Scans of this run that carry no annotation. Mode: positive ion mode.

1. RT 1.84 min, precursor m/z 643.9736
175.0304 <78.9> 343.9253 <100.0> 359.8231 <76.3> 382.8097 <86.8> 428.7464 <89.4>
443.1141 <76.3> 450.5019 <89.4> 467.5289 <81.5> 509.8847 <76.3> 582.8145 <89.4>

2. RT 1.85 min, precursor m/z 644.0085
127.0609 <8.4> 150.0665 <7.1> 324.0648 <9.2> 335.0582 <7.1> 372.8270 <7.1>
552.0781 <7.3> 568.9626 <8.4> 640.9869 <11.5> 641.5173 <7.3> 644.0120 <100.0>

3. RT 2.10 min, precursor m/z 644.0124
303.0459 <10.5> 355.9753 <12.6> 398.0668 <7.9> 466.8639 <8.9> 491.7614 <7.9>
503.6083 <8.9> 512.8215 <15.5> 622.0335 <8.2> 641.0042 <8.4> 644.0129 <100.0>

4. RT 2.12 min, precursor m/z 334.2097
105.0326 <43.2> 115.0976 <37.8> 138.0569 <47.3> 147.0468 <94.6> 190.0039 <44.6>
204.0950 <98.6> 239.7820 <45.9> 258.1526 <44.6> 274.9308 <39.2> 317.1859 <100.0>

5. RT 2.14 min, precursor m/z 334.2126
147.0410 <65.5> 149.0641 <82.0> 188.1744 <72.1> 193.0387 <52.4> 204.1028 <80.3>
299.2002 <55.7> 317.1908 <100.0> 319.0987 <47.5> 327.1992 <68.9> 334.2092 <70.5>

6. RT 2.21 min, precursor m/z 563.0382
156.0122 <10.7> 271.0322 <6.9> 290.0124 <5.3> 293.0132 <100.0> 294.0128 <8.7>
295.0099 <7.6> 311.0269 <12.1> 344.9948 <5.0> 399.9970 <4.0> 511.0112 <4.0>

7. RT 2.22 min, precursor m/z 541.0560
108.0432 <6.0> 156.0109 <61.5> 218.9520 <4.0> 271.0328 <100.0> 272.0324 <9.9>
273.0251 <16.2> 340.1161 <4.0> 384.0008 <4.0> 386.1701 <5.1> 387.0834 <4.0>

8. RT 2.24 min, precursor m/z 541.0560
116.0289 <10.9> 156.0106 <42.5> 157.0141 <5.3> 259.0153 <4.2> 271.0312 <100.0>
272.0301 <6.3> 273.0292 <14.7> 339.9786 <4.7> 344.9951 <5.8> 515.9966 <4.3>

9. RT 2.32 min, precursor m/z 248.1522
112.1121 <24.0> 119.0467 <12.3> 129.1368 <15.9> 155.1184 <22.5> 210.0655 <8.1>
225.0904 <100.0> 226.0947 <21.1> 227.1438 <10.0> 229.1981 <34.3> 248.1516 <68.4>

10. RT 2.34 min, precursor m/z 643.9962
300.9148 <97.3> 355.8538 <91.8> 389.3348 <94.6> 413.2365 <75.6> 453.9182 <78.4>
502.8208 <78.4> 512.5227 <81.0> 543.7094 <89.2> 617.2040 <86.5> 641.9645 <100.0>

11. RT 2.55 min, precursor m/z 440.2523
107.0514 <11.3> 147.0454 <23.2> 206.1171 <100.0> 207.1190 <14.1> 234.0504 <12.9>
277.1917 <14.8> 288.1212 <10.0> 294.2177 <23.8> 351.1421 <16.1> 358.1794 <11.9>

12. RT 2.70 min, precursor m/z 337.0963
105.0716 <78.9> 130.0382 <81.5> 146.1228 <100.0> 194.1045 <86.8> 202.9796 <78.9>
212.0780 <89.4> 228.0223 <81.5> 256.0350 <71.0> 270.9504 <78.9> 291.0882 <76.3>

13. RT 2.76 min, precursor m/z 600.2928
114.0896 <14.4> 147.0423 <26.4> 198.1153 <23.9> 204.1000 <28.8> 382.2089 <26.7>
418.2309 <17.8> 500.0587 <13.8> 546.2565 <16.0> 565.2689 <15.3> 600.2990 <100.0>

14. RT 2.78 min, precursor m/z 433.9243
91.0521 <4.5> 119.0468 <6.9> 147.0437 <100.0> 203.1182 <6.9> 204.1010 <45.1>
221.1265 <5.5> 236.1320 <6.7> 246.9186 <4.8> 275.1749 <25.3> 292.2012 <32.2>

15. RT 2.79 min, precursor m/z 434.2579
119.0478 <12.7> 147.0439 <100.0> 204.1024 <68.6> 218.1200 <4.9> 221.1305 <7.6>
274.1914 <5.8> 275.1745 <18.6> 292.2028 <36.9> 367.1602 <2.8> 421.2225 <4.2>

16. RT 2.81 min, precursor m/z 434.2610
112.1118 <3.0> 119.0481 <19.8> 147.0437 <100.0> 203.1187 <6.6> 204.1017 <60.9>
218.1185 <2.7> 221.1301 <5.5> 274.1927 <3.2> 275.1750 <16.0> 292.2021 <36.0>

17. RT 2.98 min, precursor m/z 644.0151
139.0051 <8.3> 287.9423 <8.9> 472.9167 <8.0> 476.2849 <7.6> 510.6007 <8.0>
512.8516 <7.6> 517.5010 <8.0> 534.9995 <11.8> 597.8979 <8.3> 644.0076 <100.0>

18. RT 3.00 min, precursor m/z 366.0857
225.0910 <65.2> 233.0489 <69.6> 237.1223 <63.1> 249.0293 <71.7> 285.0559 <89.1>
308.1279 <100.0> 329.1283 <80.5> 344.1105 <69.6> 351.3373 <80.5> 357.2314 <74.0>

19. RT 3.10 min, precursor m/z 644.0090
145.0284 <8.1> 318.1906 <8.4> 331.1465 <12.4> 340.0726 <8.6> 509.0568 <8.6>
555.2657 <9.6> 611.6885 <8.4> 622.0344 <9.6> 641.0009 <8.9> 644.0068 <100.0>

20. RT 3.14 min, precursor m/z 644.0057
146.1116 <9.7> 187.0884 <10.3> 247.0059 <11.0> 331.1783 <10.0> 500.6570 <9.4>
507.8228 <11.6> 543.7672 <13.5> 587.5571 <10.7> 632.2375 <10.7> 644.0145 <100.0>

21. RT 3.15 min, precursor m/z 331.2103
133.0965 <9.2> 149.0581 <18.2> 183.1070 <7.4> 289.9106 <11.0> 290.9561 <8.3>
292.9553 <7.4> 293.0749 <7.4> 305.9347 <7.6> 329.1944 <27.8> 331.2081 <100.0>

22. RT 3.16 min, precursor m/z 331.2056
86.0987 <8.0> 144.0485 <7.2> 149.0581 <12.4> 223.0613 <6.5> 258.0285 <6.3>
288.9360 <8.5> 297.0008 <6.7> 301.1276 <6.7> 329.1926 <11.9> 331.2050 <100.0>

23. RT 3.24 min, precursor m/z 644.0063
136.0824 <11.7> 153.0919 <16.0> 155.1174 <11.3> 225.1383 <11.3> 372.8129 <10.7>
432.4547 <10.3> 511.0271 <12.3> 569.4932 <10.0> 591.1606 <12.0> 644.0087 <100.0>

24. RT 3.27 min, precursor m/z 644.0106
119.0517 <18.6> 167.0948 <12.4> 218.1313 <13.4> 255.1686 <12.4> 307.0672 <15.0>
555.3439 <14.3> 575.9402 <20.5> 622.0397 <14.3> 642.1460 <22.5> 644.0048 <100.0>

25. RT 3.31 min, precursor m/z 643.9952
138.0549 <43.4> 144.8938 <57.8> 147.0421 <54.2> 201.0460 <39.8> 275.1716 <83.2>
417.2054 <41.0> 502.8381 <39.8> 538.9113 <56.6> 641.0007 <100.0> 641.3357 <77.2>

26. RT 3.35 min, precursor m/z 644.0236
184.1549 <8.0> 215.1429 <13.9> 217.0780 <9.2> 383.1989 <10.4> 434.9827 <8.2>
453.3433 <10.7> 502.0802 <10.4> 640.5821 <8.2> 642.4081 <8.7> 644.0143 <100.0>

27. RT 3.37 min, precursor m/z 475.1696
122.0248 <8.2> 199.0965 <9.3> 213.1038 <11.2> 225.1023 <12.5> 271.1431 <19.9>
299.1401 <100.0> 300.1334 <16.0> 301.1436 <10.9> 305.2089 <8.0> 475.1721 <41.2>

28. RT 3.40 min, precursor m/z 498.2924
84.0403 <19.6> 101.0710 <19.8> 160.1314 <35.3> 161.1357 <12.0> 210.1214 <13.6>
270.1859 <13.3> 271.1663 <21.2> 288.1914 <51.4> 339.1675 <100.0> 498.2945 <30.8>

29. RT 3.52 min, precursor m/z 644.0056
172.0304 <10.6> 184.9525 <15.2> 189.1670 <11.8> 228.9760 <11.2> 317.1558 <13.0>
398.3177 <10.2> 475.1707 <9.3> 530.5858 <15.5> 602.0438 <10.2> 644.0118 <100.0>

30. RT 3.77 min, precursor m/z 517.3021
126.0224 <11.0> 195.0094 <11.4> 199.1455 <13.7> 208.0637 <17.0> 227.1374 <11.0>
337.2483 <16.4> 462.2637 <100.0> 463.2692 <36.3> 464.2619 <14.3> 480.2847 <28.3>

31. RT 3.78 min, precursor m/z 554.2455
386.1321 <6.4> 500.2149 <10.1> 500.2335 <10.0> 504.6754 <6.6> 518.2199 <10.1>
519.2460 <9.1> 520.1922 <6.6> 536.2313 <13.3> 551.2045 <8.0> 554.2439 <100.0>

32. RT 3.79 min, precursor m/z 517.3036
126.0237 <10.2> 143.0846 <15.6> 208.0623 <19.6> 337.2519 <28.7> 338.2547 <9.6>
462.2643 <100.0> 463.2651 <27.4> 480.2772 <31.1> 481.2783 <25.6> 498.2864 <22.2>

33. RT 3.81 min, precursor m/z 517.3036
126.0227 <19.7> 208.0648 <12.2> 209.1352 <13.9> 319.2397 <24.7> 337.2487 <23.5>
462.2674 <100.0> 463.2670 <34.2> 480.2795 <40.0> 481.2689 <9.8> 498.2863 <15.1>

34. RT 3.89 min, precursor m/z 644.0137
272.8727 <10.1> 274.0581 <13.1> 379.3066 <11.9> 385.9370 <11.3> 430.3063 <10.1>
432.2061 <10.1> 444.5060 <9.8> 460.1647 <14.5> 524.5219 <11.3> 644.0121 <100.0>

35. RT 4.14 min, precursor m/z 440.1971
145.0293 <11.6> 149.0581 <13.1> 177.0185 <6.7> 177.0534 <100.0> 178.0543 <5.2>
308.0656 <8.7> 351.0866 <5.3> 352.0982 <5.5> 353.0965 <4.7> 422.1793 <4.3>

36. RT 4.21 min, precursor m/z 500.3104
119.0893 <9.5> 161.1293 <10.7> 175.1130 <10.3> 201.1615 <14.8> 208.0678 <13.4>
215.1826 <10.5> 339.2716 <10.7> 464.2836 <100.0> 465.2839 <31.0> 466.2978 <12.5>

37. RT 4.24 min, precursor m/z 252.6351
186.1090 <16.4> 213.9352 <16.7> 215.1178 <14.7> 223.1205 <15.4> 232.1161 <46.5>
234.1116 <12.0> 235.0976 <15.1> 241.1259 <100.0> 250.1362 <29.4> 251.1309 <12.7>

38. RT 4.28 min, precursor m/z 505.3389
125.9910 <69.7> 164.1189 <79.0> 182.0965 <100.0> 192.0255 <69.7> 214.1341 <72.1>
335.1443 <72.1> 367.1112 <74.4> 389.3822 <83.7> 396.0799 <76.7> 421.8473 <69.7>

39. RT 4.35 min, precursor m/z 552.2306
147.1216 <13.2> 154.9387 <14.9> 395.2301 <21.3> 396.2279 <15.8> 413.2350 <40.7>
431.2481 <41.6> 511.2081 <25.0> 529.2142 <100.0> 530.2117 <18.4> 531.2130 <11.6>

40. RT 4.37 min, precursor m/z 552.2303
267.0918 <15.5> 377.2186 <13.4> 395.2221 <22.1> 413.2387 <62.6> 431.2447 <23.4>
493.1894 <30.0> 511.2106 <34.3> 512.2147 <23.4> 529.2149 <100.0> 530.2136 <27.8>

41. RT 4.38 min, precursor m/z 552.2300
395.2216 <41.9> 413.2375 <70.8> 414.2395 <23.2> 431.2505 <27.8> 493.1957 <32.4>
511.2056 <52.8> 512.1987 <14.9> 529.2176 <100.0> 530.2125 <57.0> 531.2130 <19.6>

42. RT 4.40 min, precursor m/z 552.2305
395.2259 <11.2> 413.2362 <41.1> 431.2462 <20.1> 432.2509 <10.7> 493.1961 <25.7>
494.1979 <14.1> 511.2036 <21.9> 512.2105 <11.5> 529.2115 <100.0> 530.2161 <25.0>

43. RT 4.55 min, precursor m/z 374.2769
145.1008 <5.8> 159.1162 <6.8> 213.1634 <6.3> 239.1791 <9.2> 245.1526 <7.7>
254.2029 <6.5> 337.2524 <6.2> 355.2630 <100.0> 356.2661 <29.7> 374.2774 <10.2>

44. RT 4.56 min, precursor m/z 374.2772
159.1172 <5.8> 185.1328 <4.4> 213.1641 <5.0> 239.1805 <7.9> 245.1523 <6.9>
254.2030 <6.1> 337.2525 <6.3> 355.2629 <100.0> 356.2664 <28.5> 374.2766 <10.7>

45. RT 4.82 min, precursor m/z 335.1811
123.0755 <66.7> 132.9612 <52.9> 208.9955 <60.8> 210.9230 <56.9> 220.0803 <60.8>
268.1547 <64.7> 310.1617 <88.2> 312.1848 <54.9> 317.1780 <74.5> 335.1789 <100.0>

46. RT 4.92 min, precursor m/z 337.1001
81.0633 <6.6> 85.0281 <10.7> 206.1701 <6.6> 217.9808 <7.2> 239.0166 <5.9>
243.2038 <7.2> 255.0400 <6.3> 294.9684 <7.2> 324.1370 <7.2> 337.1022 <100.0>

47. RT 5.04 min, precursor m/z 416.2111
119.0852 <100.0> 120.0840 <4.3> 129.0565 <6.2> 133.0697 <4.5> 135.0802 <19.4>
147.0640 <4.6> 153.0947 <3.3> 311.1144 <3.3> 341.0702 <3.2> 383.0131 <3.2>

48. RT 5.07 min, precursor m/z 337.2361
125.0575 <57.5> 183.9649 <70.0> 191.0981 <50.0> 222.0641 <67.5> 246.1079 <45.0>
247.1011 <60.0> 293.8563 <57.5> 297.0753 <50.0> 331.2165 <100.0> 333.9023 <50.0>

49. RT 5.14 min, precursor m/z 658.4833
101.0942 <4.9> 115.0766 <6.6> 117.0910 <100.0> 175.1315 <37.0> 209.1180 <4.9>
233.1754 <20.5> 291.2107 <5.5> 349.2571 <8.1> 484.3373 <4.9> 658.4785 <9.9>

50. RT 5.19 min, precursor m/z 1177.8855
339.2689 <3.3> 357.2788 <100.0> 358.2822 <24.6> 359.2849 <3.5> 375.2898 <10.8>
376.2909 <3.4> 749.5714 <2.1> 785.5922 <29.5> 786.5955 <16.4> 787.6019 <3.9>

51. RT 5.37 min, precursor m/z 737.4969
213.0349 <76.1> 243.9704 <73.9> 299.1422 <69.6> 339.0525 <67.4> 506.1098 <95.7>
542.0655 <69.6> 617.2624 <100.0> 623.9794 <65.2> 718.4660 <65.2> 734.1335 <65.2>

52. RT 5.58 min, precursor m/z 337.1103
81.0715 <4.8> 85.1023 <5.3> 131.0818 <4.5> 179.0653 <4.5> 220.0357 <4.5>
250.9289 <4.4> 265.1304 <5.4> 329.1748 <4.2> 335.2102 <5.0> 337.1070 <100.0>

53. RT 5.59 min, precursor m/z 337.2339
89.0648 <20.6> 190.9893 <13.4> 201.0217 <13.4> 244.0364 <17.0> 261.2258 <16.0>
265.0975 <14.9> 266.9925 <13.4> 335.1501 <16.0> 335.6937 <17.5> 337.2339 <100.0>

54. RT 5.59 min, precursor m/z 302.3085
95.0870 <10.0> 149.1079 <10.7> 198.9413 <11.4> 207.1397 <11.4> 243.8951 <10.3>
252.2667 <34.5> 282.2801 <100.0> 283.2854 <37.9> 284.2895 <26.6> 302.3061 <49.0>

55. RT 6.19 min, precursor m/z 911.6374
136.0094 <6.8> 198.9578 <6.2> 466.2534 <6.2> 543.1218 <6.0> 573.0804 <5.8>
651.9565 <6.8> 798.9924 <6.6> 820.4708 <6.2> 860.1320 <8.5> 911.6333 <100.0>

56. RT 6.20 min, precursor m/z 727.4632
99.0795 <5.1> 189.1668 <5.4> 243.1172 <9.9> 435.2353 <5.2> 617.8684 <6.1>
641.3499 <12.3> 642.3463 <7.6> 675.9648 <6.3> 683.5065 <6.1> 727.4586 <100.0>

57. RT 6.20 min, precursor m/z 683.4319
327.3770 <13.2> 340.1964 <8.4> 386.2430 <8.1> 434.1359 <13.8> 478.3574 <10.5>
502.9859 <9.9> 539.5505 <10.2> 587.8663 <12.9> 620.4604 <13.5> 683.4354 <100.0>

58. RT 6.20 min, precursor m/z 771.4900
184.0707 <10.8> 196.0295 <8.5> 330.8382 <7.4> 529.2828 <10.0> 646.2192 <7.9>
651.0587 <9.0> 685.3759 <8.5> 727.2722 <7.7> 753.2237 <8.5> 771.4822 <100.0>

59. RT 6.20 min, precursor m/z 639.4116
105.0339 <9.1> 244.0067 <9.1> 259.1115 <8.2> 455.6550 <8.8> 519.3339 <9.1>
569.7361 <8.5> 598.7031 <8.5> 620.8613 <9.7> 637.3669 <15.5> 639.4088 <100.0>

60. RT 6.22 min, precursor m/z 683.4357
152.1570 <4.5> 230.1045 <5.0> 235.1133 <3.6> 533.0448 <3.1> 538.5026 <4.0>
539.5253 <3.4> 597.3452 <4.5> 598.3289 <3.4> 640.1700 <3.6> 683.4372 <100.0>

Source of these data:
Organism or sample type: Homo sapiens
Acquired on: impact
Study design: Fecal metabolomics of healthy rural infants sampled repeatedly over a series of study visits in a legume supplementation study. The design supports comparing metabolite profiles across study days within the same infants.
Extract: ethanol-water (9:1)
Material: feces
Time: day 2
Method: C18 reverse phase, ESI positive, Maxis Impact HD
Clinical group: healthy
Dataset: Malawi Legume Study
